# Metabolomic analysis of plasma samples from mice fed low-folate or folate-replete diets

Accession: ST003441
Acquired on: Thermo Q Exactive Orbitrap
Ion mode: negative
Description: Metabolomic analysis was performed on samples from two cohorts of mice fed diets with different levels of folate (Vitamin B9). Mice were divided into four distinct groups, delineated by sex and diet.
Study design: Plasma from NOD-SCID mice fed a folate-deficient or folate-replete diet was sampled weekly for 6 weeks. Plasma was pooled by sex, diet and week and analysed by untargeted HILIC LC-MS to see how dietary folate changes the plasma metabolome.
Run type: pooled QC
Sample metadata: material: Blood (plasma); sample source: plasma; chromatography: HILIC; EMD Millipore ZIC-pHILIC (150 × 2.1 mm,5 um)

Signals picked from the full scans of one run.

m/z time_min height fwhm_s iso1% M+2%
239.017 10.64 1.4e6 14 6 10
247.031 10.66 5.0e5 14 - -
145.015 10.70 1.4e7 11 6 1
101.025 10.70 6.7e6 5 4 1
91.022 10.74 6.6e5 13 - -
78.959 10.80 1.0e6 4 - -
174.947 10.82 1.3e6 19 - -
314.881 10.84 8.6e5 31 - -
254.914 10.86 2.1e6 29 - -
236.903 10.86 1.5e6 28 - -
123.902 10.86 8.2e5 38 - -
89.025 10.88 9.3e5 11 - -
96.970 10.90 1.0e7 9 0 1
194.947 10.90 5.0e6 14 - -
176.936 10.90 4.0e6 14 - -
78.959 10.90 1.9e6 11 - -
334.881 10.90 1.9e6 14 - -
292.924 10.90 9.6e5 12 - -
314.906 10.90 9.4e5 20 - -
414.847 10.90 7.7e5 12 7 -
512.824 10.92 5.4e5 11 5 -
216.929 10.94 8.9e5 34 - -
179.057 10.94 5.3e5 11 8 -
96.970 10.96 9.0e6 7 0 1
166.055 10.96 9.3e5 8 - -
133.015 11.01 2.8e7 12 4 1
115.004 11.01 2.6e6 12 4 1
89.025 11.03 1.1e6 22 - -
166.055 11.03 9.7e5 5 - -
91.022 11.07 6.3e5 26 - -
166.055 11.11 9.5e5 5 - -
166.055 11.17 1.0e6 6 - -
123.902 11.17 7.6e5 9 - -
174.947 11.23 1.9e6 34 - -
234.914 11.23 1.3e6 36 - -
252.925 11.23 9.1e5 37 - -
312.892 11.23 6.5e5 34 - -
89.025 11.31 8.5e5 7 - -
123.902 11.31 6.7e5 5 - -
91.022 11.31 6.1e5 6 3 -
94.981 11.33 3.9e6 19 - -
135.030 11.35 6.7e6 14 4 1
207.015 11.35 1.1e6 13 7 -
123.902 11.37 7.1e5 15 - -
91.022 11.39 5.8e5 11 - -
89.025 11.43 7.7e5 9 - -
89.025 11.51 7.4e5 5 - -
259.023 11.51 5.7e5 11 7 -
172.958 11.55 7.6e5 24 - -
425.082 11.57 3.7e6 12 15 8
428.086 11.57 6.1e5 12 - -
94.981 11.59 3.9e6 13 - -
89.025 11.61 7.6e5 12 - -
123.902 11.63 6.0e5 7 - -
368.060 11.66 1.2e6 11 12 8
91.022 11.66 6.6e5 11 - -
274.141 11.68 7.5e5 11 13 -
123.902 11.70 6.4e5 5 - -
149.010 11.72 2.2e6 5 - -
172.958 11.72 1.0e6 11 - -
166.055 11.74 1.1e6 32 - -
89.025 11.78 7.4e5 5 - -
149.010 11.80 6.0e6 6 5 1
252.984 11.80 5.2e5 12 - -
94.981 11.86 3.7e6 6 - -
166.055 11.88 1.2e6 10 - -
94.981 11.92 3.9e6 12 - -
230.997 11.96 6.8e6 14 9 4
203.977 11.98 9.9e5 13 - -
199.970 12.00 6.1e6 13 4 9
123.902 12.00 6.1e5 17 - -
91.022 12.02 6.3e5 18 - -
172.958 12.04 1.2e6 23 - -
154.948 12.04 6.2e5 51 - -
166.055 12.06 1.2e6 14 - -
611.149 12.06 8.7e5 11 22 9
617.156 12.06 6.7e5 11 20 11
123.902 12.06 6.3e5 14 - -
88.988 12.18 1.4e6 8 3 -
288.950 12.18 6.3e5 10 - -
96.960 12.22 1.8e6 4 - -
351.058 12.24 2.1e6 6 13 3
89.025 12.26 7.9e5 4 - -
252.915 12.28 1.4e6 8 - -
98.956 12.28 8.3e5 4 - -
118.942 12.28 6.6e5 20 - -
174.938 12.32 1.9e6 12 - -
336.860 12.32 9.6e5 13 - -
96.960 12.34 4.0e7 6 0 4
194.928 12.34 2.8e7 9 0 9
216.910 12.34 3.9e6 13 - -
111.009 12.36 8.3e5 5 - -
129.020 12.36 7.9e5 5 - -
123.902 12.36 7.9e5 26 - -
91.022 12.36 6.8e5 21 - -
236.884 12.36 6.1e5 9 - -
89.025 12.38 8.3e5 14 - -
85.030 12.38 4.9e5 5 - -
96.960 12.40 3.7e7 7 - -
129.020 12.44 2.1e6 12 - -
85.030 12.44 7.2e5 11 3 -
173.010 12.46 3.8e6 9 6 1
294.994 12.46 3.1e6 12 5 3
293.998 12.48 7.6e5 12 - -
372.972 12.49 2.9e6 7 14 5
371.975 12.49 7.1e5 7 - -
191.020 12.51 7.3e7 15 7 1
111.009 12.51 6.3e6 15 6 1
254.982 12.51 4.3e6 14 6 2
87.009 12.55 5.8e5 12 5 -
175.025 12.59 5.0e5 12 7 -
96.960 12.61 9.6e5 17 - -
94.981 12.63 3.7e6 27 - -
172.958 12.63 9.6e5 7 - -
131.083 12.67 6.4e5 20 6 -
91.022 12.71 6.3e5 9 - -
94.981 12.77 3.8e6 18 - -
89.025 12.77 6.8e5 20 - -
123.902 12.79 6.1e5 25 - -
154.948 12.91 8.7e5 19 - -
91.022 12.97 5.7e5 8 - -
94.981 12.99 3.7e6 12 - -
172.958 12.99 2.0e6 37 - -
166.055 12.99 1.3e6 53 - -
154.948 12.99 9.5e5 21 - -
166.055 13.13 1.3e6 67 - -
89.025 13.13 6.3e5 6 - -
89.025 13.21 5.7e5 7 - -
145.099 13.60 3.2e6 22 0 -
172.958 14.00 1.0e6 21 - -
154.948 14.00 5.1e5 23 - -
94.981 14.06 3.4e6 39 - -
369.199 14.10 8.8e5 17 12 -
195.087 14.10 7.7e5 26 7 -
173.105 14.12 8.0e6 20 7 -
178.060 14.12 4.9e5 25 7 -
94.981 14.14 3.4e6 5 - -
131.083 14.14 2.6e6 20 5 -
183.113 14.16 1.3e6 20 - -
94.981 14.24 3.2e6 6 - -
154.948 14.32 5.1e5 16 - -
89.025 14.48 5.5e5 16 - -
94.981 14.59 3.2e6 26 - -
172.958 14.61 1.4e6 36 - -
94.981 14.87 3.2e6 12 - -
89.025 14.87 5.5e5 12 - -
94.981 14.95 3.1e6 5 - -
112.938 15.30 8.2e5 11 - -
94.981 15.40 3.3e6 9 - -
91.022 15.46 6.5e5 90 - -
94.981 15.66 3.3e6 16 - -
172.958 15.66 2.4e6 63 - -
238.892 15.78 8.1e5 17 - -
94.981 15.91 3.4e6 12 - -
94.981 15.99 3.3e6 7 - -
91.022 16.01 6.8e5 60 - -
166.055 16.09 1.3e6 218 - -
94.981 16.19 3.4e6 25 - -
89.025 16.19 5.5e5 71 - -
94.981 16.23 3.3e6 12 - -
89.025 16.29 5.1e5 9 - -
172.958 16.33 3.0e6 46 - -
232.925 16.45 7.9e5 150 - -
154.948 16.47 1.5e6 176 - -
89.025 16.51 5.1e5 21 - -
94.981 16.59 3.4e6 11 - -
172.958 16.78 3.0e6 17 - -
89.025 16.86 5.1e5 52 - -
94.981 17.02 3.4e6 36 - -
172.958 17.06 2.8e6 44 - -
94.981 17.42 3.3e6 12 - -
162.961 17.69 2.0e6 7 - -
91.022 17.71 5.9e5 53 - -
94.981 17.83 3.2e6 48 - -
80.012 17.83 7.3e5 6 - -
89.025 17.83 5.2e5 81 - -
91.022 17.84 6.2e5 29 - -
272.922 17.90 1.2e6 20 - -
166.958 17.92 5.5e6 21 3 3
184.968 17.92 4.1e6 24 - -
96.988 17.92 2.1e6 22 - -
665.781 17.92 1.5e6 13 - -
771.749 17.92 1.2e6 15 - -
145.984 17.92 1.1e6 20 - -
228.932 17.94 7.9e7 18 3 1
188.940 17.94 4.5e7 18 2 1
294.904 17.94 4.2e7 17 3 2
400.869 17.94 4.1e7 15 5 -
334.897 17.94 4.1e7 17 4 2
206.950 17.94 1.3e7 20 3 2
347.887 17.94 1.2e7 15 6 -
140.978 17.94 1.2e7 23 - -
312.915 17.94 9.6e6 17 4 3
367.883 17.94 9.4e6 15 - -
718.765 17.94 2.9e6 14 - -
348.388 17.94 1.5e6 14 49 -
579.812 17.94 1.2e6 13 - -
368.385 17.94 1.0e6 13 - -
246.943 17.94 1.0e6 17 - -
144.976 17.94 9.8e5 23 - -
164.965 17.94 7.5e5 20 - -
82.975 17.94 7.3e5 18 - -
122.968 17.96 3.6e7 21 2 1
440.861 17.96 1.8e7 15 5 3
506.833 17.96 1.0e7 15 - -
100.986 17.96 8.8e6 27 1 -
612.800 17.96 8.4e6 15 9 4
930.695 17.96 2.6e6 15 11 5
738.761 17.96 1.4e6 15 12 -
632.796 17.96 1.4e6 15 - -
80.012 17.96 1.3e6 8 - -
652.792 17.96 8.5e5 15 12 17
270.943 17.96 8.2e5 16 - -
844.729 17.96 7.2e5 14 - -
526.829 17.96 6.8e5 12 13 -
758.759 17.96 4.9e5 12 - -
824.730 17.98 5.8e6 15 10 -
546.825 17.98 5.5e6 15 6 3
559.816 17.98 1.8e6 13 8 -
685.780 17.98 1.2e6 15 14 -
791.745 17.98 1.0e6 16 12 -
453.851 17.98 9.5e5 15 9 -
376.908 17.98 5.6e5 14 - -
162.960 18.00 7.2e7 21 1 -
268.925 18.00 1.4e7 17 3 2
202.953 18.00 1.4e6 18 - -
314.901 18.00 1.1e6 15 - -
204.971 18.00 1.1e6 18 - -
402.873 18.00 7.6e5 16 - -
368.885 18.00 6.1e5 12 - -
908.712 18.00 5.7e5 15 - -
484.851 18.00 5.3e5 16 - -
401.371 18.02 8.1e5 14 - -
310.936 18.02 7.9e5 14 - -
507.836 18.02 6.4e5 16 - -
318.923 18.23 5.9e5 13 - -
212.959 18.25 1.2e6 13 - -
278.930 18.25 5.2e5 13 - -
146.987 18.29 1.3e6 14 - -
350.871 18.31 5.0e5 14 - -
244.906 18.33 1.3e6 18 3 1
310.878 18.33 7.3e5 17 - -
91.022 18.33 6.2e5 12 - -
204.914 18.35 2.1e6 18 3 7
178.935 18.35 6.9e5 18 - -
72.970 18.39 1.4e6 6 - -
160.950 18.39 1.1e6 6 - -
94.981 18.41 3.3e6 6 - -
156.952 18.41 5.9e5 19 - -
138.942 18.43 1.6e6 18 1 8
326.853 18.43 5.1e5 30 - -
220.888 18.45 2.5e6 16 3 13
260.880 18.45 9.6e5 17 3 16
95.986 18.47 1.0e6 13 - -
276.854 18.47 6.2e5 16 3 24
116.960 18.49 5.2e6 18 1 8
94.981 18.49 3.3e6 10 - -
72.970 18.49 1.7e6 6 - -
160.950 18.49 1.4e6 6 3 8
236.862 18.49 1.3e6 13 3 21
154.916 18.49 6.5e5 13 - -
198.906 18.49 5.0e5 13 - -
94.981 18.63 3.2e6 15 - -
166.055 18.63 1.0e6 22 - -
94.981 18.71 3.0e6 7 - -
166.055 18.75 1.1e6 7 - -
172.958 18.75 7.1e5 5 - -
154.948 18.84 5.4e5 13 - -
172.958 18.92 1.2e6 10 - -
94.981 19.08 3.0e6 5 - -
94.981 19.26 3.1e6 7 - -
94.981 19.36 3.1e6 19 - -
172.958 19.40 2.2e6 32 - -
94.981 19.54 3.1e6 12 - -
172.958 19.56 2.4e6 12 - -
172.958 19.89 2.6e6 19 - -
94.981 19.91 3.0e6 7 - -
